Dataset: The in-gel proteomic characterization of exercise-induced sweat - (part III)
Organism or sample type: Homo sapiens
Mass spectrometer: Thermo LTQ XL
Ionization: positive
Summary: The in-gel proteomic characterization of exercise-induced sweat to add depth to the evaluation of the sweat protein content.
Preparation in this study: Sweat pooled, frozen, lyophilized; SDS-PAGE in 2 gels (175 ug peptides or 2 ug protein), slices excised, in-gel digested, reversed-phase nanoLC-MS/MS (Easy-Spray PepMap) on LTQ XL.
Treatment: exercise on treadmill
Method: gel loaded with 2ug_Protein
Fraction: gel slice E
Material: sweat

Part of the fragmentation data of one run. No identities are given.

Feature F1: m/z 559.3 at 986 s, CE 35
219.1 40
428.3 41
440.3 160
445.2 108
479.4 40
499.3 999
517.4 105
540.6 41
541.3 103
542.3 52
549.5 45

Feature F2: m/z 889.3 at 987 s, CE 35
614.2 50
632.3 41
811.3 135
829.3 250
853.3 71
854.3 54
871.3 999
872.4 48

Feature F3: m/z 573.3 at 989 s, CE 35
445.3 999
555.3 41

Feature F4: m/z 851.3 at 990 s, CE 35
620.3 80
677.4 157
695.3 340
791.3 82
815.4 112
833.3 999

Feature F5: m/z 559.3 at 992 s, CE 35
303.2 41
440.3 161
445.2 98
479.2 40
499.3 999
517.2 99
541.3 111
542.3 58

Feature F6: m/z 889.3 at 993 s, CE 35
560.3 47
614.1 51
632.4 46
774.4 45
811.3 132
829.3 243
853.3 68
854.3 54
870.4 97
871.4 999
872.3 55

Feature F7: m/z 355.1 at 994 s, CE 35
267.0 999
284.9 140
337.2 65

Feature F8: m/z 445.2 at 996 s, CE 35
151.0 64
204.0 56
317.1 999
427.3 92
436.4 143

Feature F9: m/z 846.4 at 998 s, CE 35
603.4 125
827.9 82
828.6 402
829.5 999

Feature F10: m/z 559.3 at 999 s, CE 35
219.1 40
440.2 156
445.2 103
479.3 40
499.3 999
517.6 78
524.4 41
541.3 112
542.3 52
549.6 49

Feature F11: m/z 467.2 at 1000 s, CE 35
191.1 253
225.1 999
245.2 62
304.3 62
314.1 60
317.2 93
338.0 53
360.1 241
423.4 246
432.2 175
437.0 41
449.2 431
450.4 66
457.6 81
458.5 85

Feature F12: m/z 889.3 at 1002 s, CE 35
614.1 46
632.3 43
811.3 118
829.4 233
853.4 70
854.4 59
871.2 999
872.3 47

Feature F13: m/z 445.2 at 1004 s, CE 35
151.0 65
204.1 56
317.1 999
427.3 108
436.4 119

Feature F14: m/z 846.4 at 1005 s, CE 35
555.2 42
603.5 129
828.5 382
829.5 999

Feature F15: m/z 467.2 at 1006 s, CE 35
191.0 253
225.0 999
304.2 77
314.2 40
317.3 97
360.3 216
423.3 255
432.3 149
437.0 47
448.6 80
449.4 354
450.4 57
457.6 87
458.4 86

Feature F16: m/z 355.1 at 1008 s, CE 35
267.0 999
285.0 123
337.1 72

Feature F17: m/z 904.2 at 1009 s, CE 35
483.2 82
588.2 47
648.3 143
791.2 48
809.4 63
826.5 199
827.3 487
844.3 999
845.3 838
860.5 41
869.4 92
870.4 52
886.5 292
887.3 906
888.3 77

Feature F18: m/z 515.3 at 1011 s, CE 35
158.1 102
175.1 550
214.1 74
225.1 157
242.1 492
257.1 679
271.2 115
274.2 191
341.2 238
367.3 111
368.3 113
382.4 70
385.3 120
463.4 79
480.3 495
481.4 682
497.6 353
498.4 999

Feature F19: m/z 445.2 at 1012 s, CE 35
151.1 67
204.0 55
317.1 999
427.2 101
428.2 42
436.4 119

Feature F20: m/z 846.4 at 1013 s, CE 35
555.2 44
603.4 139
827.9 63
828.7 438
829.6 999

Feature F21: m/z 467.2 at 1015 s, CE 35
191.0 269
225.0 999
245.1 45
304.2 79
314.2 56
317.2 112
338.2 40
360.2 232
423.3 207
432.2 182
449.2 445
450.3 79
457.5 92
458.4 101

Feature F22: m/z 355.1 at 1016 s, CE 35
267.0 999
285.0 114
337.1 64
339.0 50

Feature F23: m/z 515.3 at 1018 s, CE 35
158.0 104
175.1 582
214.1 64
225.1 156
242.0 483
257.1 764
271.2 105
274.2 185
341.2 225
367.2 120
368.2 131
382.2 68
385.3 125
402.3 71
480.3 560
481.3 631
497.6 414
498.4 999

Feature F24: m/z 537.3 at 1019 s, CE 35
381.2 220
477.2 463
519.4 999
520.4 46

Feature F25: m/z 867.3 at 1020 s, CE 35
711.4 69
753.2 45
789.3 217
807.3 446
831.2 190
832.4 42
849.3 999

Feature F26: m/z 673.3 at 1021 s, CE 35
461.4 116
491.3 121
544.2 263
545.1 108
553.2 162
558.6 250
559.5 668
575.2 172
612.2 105
613.3 780
636.8 345
637.5 150
638.4 132
652.9 114
654.6 679
655.4 999
656.3 228
663.8 258

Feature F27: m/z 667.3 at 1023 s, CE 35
539.5 162
553.2 937
575.4 112
602.5 393
606.0 210
607.4 112
621.8 101
622.4 244
623.4 181
630.6 171
631.5 216
632.6 101
647.2 158
648.5 999
649.4 855
650.5 354
657.6 309
658.5 242

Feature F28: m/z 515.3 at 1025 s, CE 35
158.2 81
175.1 474
214.1 75
225.0 149
242.0 446
257.2 630
271.1 100
274.2 168
341.2 175
367.3 118
368.4 106
382.2 68
385.3 90
463.4 68
480.4 379
481.3 584
497.3 267
498.3 999

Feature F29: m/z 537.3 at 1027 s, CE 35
381.3 215
477.3 451
519.4 999
520.4 49

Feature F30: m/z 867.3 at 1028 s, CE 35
538.2 44
592.1 46
610.3 41
693.1 53
711.3 74
752.2 54
753.3 55
789.3 297
807.4 532
831.3 221
832.4 66
848.7 206
849.4 999
850.3 50

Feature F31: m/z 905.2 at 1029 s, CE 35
483.3 96
648.3 129
790.3 64
791.3 40
809.3 91
826.3 141
827.3 526
844.2 999
845.2 756
869.3 111
870.5 116
885.8 69
886.5 298
887.4 996
888.4 102

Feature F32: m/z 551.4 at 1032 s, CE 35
242.1 49
260.2 69
292.1 58
387.3 165
405.3 226
423.3 545
533.4 999

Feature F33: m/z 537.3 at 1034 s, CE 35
381.3 221
477.3 447
519.4 999
520.3 50

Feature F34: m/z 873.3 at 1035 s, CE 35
699.3 53
717.3 68
795.4 51
813.4 46
837.4 127
855.4 999

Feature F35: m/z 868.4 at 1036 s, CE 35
445.3 94
497.3 127
625.4 189
693.2 45
711.3 78
722.3 148
723.3 180
740.4 403
789.4 199
790.4 93
807.3 424
808.4 181
831.3 159
832.4 138
833.4 60
849.4 999
850.4 895
851.5 501

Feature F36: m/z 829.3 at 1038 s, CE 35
232.1 255
341.2 77
355.1 99
372.2 65
380.2 92
466.2 87
483.2 144
555.4 61
563.3 62
564.3 59
572.3 293
580.2 68
581.2 160
589.5 999
598.4 136
794.2 89
811.5 714
812.5 765

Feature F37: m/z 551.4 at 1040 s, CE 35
242.2 48
260.3 59
292.2 57
387.3 180
405.3 233
423.2 561
533.3 999

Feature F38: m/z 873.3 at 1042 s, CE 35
699.3 48
717.3 63
795.4 47
813.4 50
837.3 146
838.3 44
855.3 999

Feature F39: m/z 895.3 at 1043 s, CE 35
816.4 82
817.3 47
834.4 122
835.4 97
858.3 107
859.2 78
875.4 999
876.4 517
877.4 825

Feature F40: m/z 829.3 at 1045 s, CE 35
232.1 253
355.2 110
372.1 69
380.2 94
475.3 66
483.1 138
555.4 73
563.2 65
564.3 68
572.3 302
580.3 79
581.4 152
589.4 999
598.3 133
787.5 65
794.3 75
811.4 616
812.5 753

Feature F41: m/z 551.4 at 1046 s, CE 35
242.1 41
260.2 76
274.2 40
292.2 67
387.3 171
405.3 230
423.3 539
533.4 999

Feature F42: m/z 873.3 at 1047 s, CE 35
544.3 44
699.2 58
717.3 82
795.4 85
813.3 82
837.4 213
838.4 45
854.8 316
855.4 999
856.4 58

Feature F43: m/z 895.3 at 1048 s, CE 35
816.4 91
817.3 59
834.3 106
835.4 92
858.3 138
859.3 111
875.4 999
876.4 529
877.4 807

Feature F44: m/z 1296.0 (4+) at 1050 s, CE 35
855.4 83
873.3 999
1227.7 48
1230.0 49
1231.9 155
1232.7 58
1238.7 41
1242.5 44
1259.9 65
1260.8 41
1261.4 91
1265.6 45
1269.3 41
1277.7 182
1278.7 213
1986.2 46

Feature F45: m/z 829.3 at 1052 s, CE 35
232.1 268
337.2 68
341.2 70
355.1 131
372.2 66
380.1 90
466.3 78
483.1 140
555.3 78
564.2 70
572.3 251
580.3 100
581.2 140
589.4 999
598.2 138
794.5 75
811.4 648
812.4 775

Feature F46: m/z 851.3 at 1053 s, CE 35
620.3 75
677.3 158
695.3 354
791.3 86
815.4 104
833.4 999

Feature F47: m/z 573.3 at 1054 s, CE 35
332.2 48
445.3 999
555.3 71

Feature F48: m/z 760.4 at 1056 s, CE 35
251.3 42
397.4 109
473.4 43
501.3 105
568.2 62
586.4 183
596.4 141
613.7 91
614.4 605
632.4 74
646.2 44
724.4 104
741.5 298
742.4 999
743.4 151

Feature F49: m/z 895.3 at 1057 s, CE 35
781.1 45
816.3 75
817.2 76
834.3 95
835.3 96
858.3 112
859.3 103
875.4 999
876.4 559
877.3 886
878.4 43

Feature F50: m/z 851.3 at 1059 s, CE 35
620.2 84
677.3 162
695.3 343
791.4 80
815.4 110
833.4 999

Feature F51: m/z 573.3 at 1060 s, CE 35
332.2 45
445.3 999
555.4 74

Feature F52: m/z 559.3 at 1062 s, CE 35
219.0 42
428.3 44
440.3 163
445.2 125
479.3 53
499.3 999
517.3 95
541.3 176
542.3 59
549.8 47
550.6 43

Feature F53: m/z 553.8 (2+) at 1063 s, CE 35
397.2 79
404.3 95
422.2 234
425.3 101
438.3 115
453.9 293
493.3 999
494.4 225
504.4 149
517.2 63
518.2 181
535.3 514
536.4 452
537.3 77
544.8 299
631.4 67
759.4 98
906.5 66

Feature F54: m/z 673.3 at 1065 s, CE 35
459.3 213
461.8 101
527.3 94
544.3 224
558.5 161
559.4 999
575.5 88
612.7 144
613.3 470
614.6 85
629.5 140
637.2 212
650.8 157
654.4 385
655.3 872
656.3 415
662.3 93
664.0 280

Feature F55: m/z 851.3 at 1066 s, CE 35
620.3 78
677.3 161
695.3 336
791.3 84
815.4 117
833.4 999

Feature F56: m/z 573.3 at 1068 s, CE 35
332.2 40
445.3 999
555.4 92

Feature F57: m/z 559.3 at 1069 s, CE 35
428.3 41
440.3 152
445.3 137
479.5 43
499.3 999
517.4 96
540.6 71
541.4 146
542.4 48
543.5 44
549.6 61
550.6 46

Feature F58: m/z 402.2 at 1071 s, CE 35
175.1 240
324.1 42
366.4 81
367.3 190
368.3 57
384.2 999
385.2 258
386.2 50

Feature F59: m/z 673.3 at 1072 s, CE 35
459.4 175
461.5 123
536.7 117
544.2 208
553.2 184
558.5 229
559.4 999
575.2 202
613.4 476
636.2 141
637.3 343
638.3 185
653.2 115
654.6 742
655.5 899
656.5 188
661.0 238
664.2 237

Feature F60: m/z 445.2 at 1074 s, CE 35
151.0 67
204.1 58
317.2 999
427.3 85
436.2 41

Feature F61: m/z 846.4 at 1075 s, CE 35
555.4 43
603.4 125
827.6 42
828.5 358
829.5 999

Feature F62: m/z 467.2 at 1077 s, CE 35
191.0 254
225.1 999
304.2 67
314.2 51
317.1 108
360.2 225
422.7 42
423.3 230
431.3 42
432.2 153
448.6 78
449.3 434
450.4 57
457.8 123

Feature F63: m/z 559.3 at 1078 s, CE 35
440.3 159
445.2 169
479.3 64
499.3 999
517.4 71
540.6 59
541.4 157
543.6 46
549.6 83
550.5 55

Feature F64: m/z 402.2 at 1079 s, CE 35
175.1 254
348.2 49
366.4 75
367.3 168
368.2 41
384.2 999
385.3 288
387.1 47

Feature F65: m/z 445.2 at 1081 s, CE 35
151.1 64
204.1 62
317.1 999
427.4 82
428.3 40
436.5 51

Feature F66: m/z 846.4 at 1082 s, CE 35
555.3 45
603.4 145
827.9 91
828.8 538
829.6 999

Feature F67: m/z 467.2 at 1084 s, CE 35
191.2 254
225.1 999
245.1 54
304.2 57
314.2 66
317.3 109
360.2 237
421.3 44
423.2 258
431.5 41
432.3 150
448.6 124
449.3 408
450.2 98
457.6 118
458.6 49

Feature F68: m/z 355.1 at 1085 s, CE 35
266.9 999
285.0 139
337.1 64

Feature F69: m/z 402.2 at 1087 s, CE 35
175.1 259
324.3 47
366.2 62
367.2 204
368.2 59
384.3 999
385.3 317
387.1 45

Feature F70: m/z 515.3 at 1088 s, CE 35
158.1 86
175.1 480
214.1 72
225.1 124
242.1 454
257.2 693
271.1 115
274.2 200
341.2 235
367.2 109
368.3 119
385.3 99
463.3 73
479.8 96
480.5 417
481.4 598
497.5 324
498.4 999

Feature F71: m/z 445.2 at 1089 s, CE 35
151.0 68
204.0 58
317.2 999
427.3 91
436.5 62

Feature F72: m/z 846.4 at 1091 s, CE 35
555.3 40
603.4 145
827.6 56
828.6 518
829.5 999

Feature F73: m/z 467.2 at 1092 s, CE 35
191.1 270
225.0 999
304.2 107
314.1 66
317.1 122
338.2 149
360.2 222
423.3 250
431.2 45
432.4 166
449.2 683
450.2 106
457.5 87
458.4 80

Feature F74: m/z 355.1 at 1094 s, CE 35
267.1 999
284.9 120
337.1 61
339.1 40
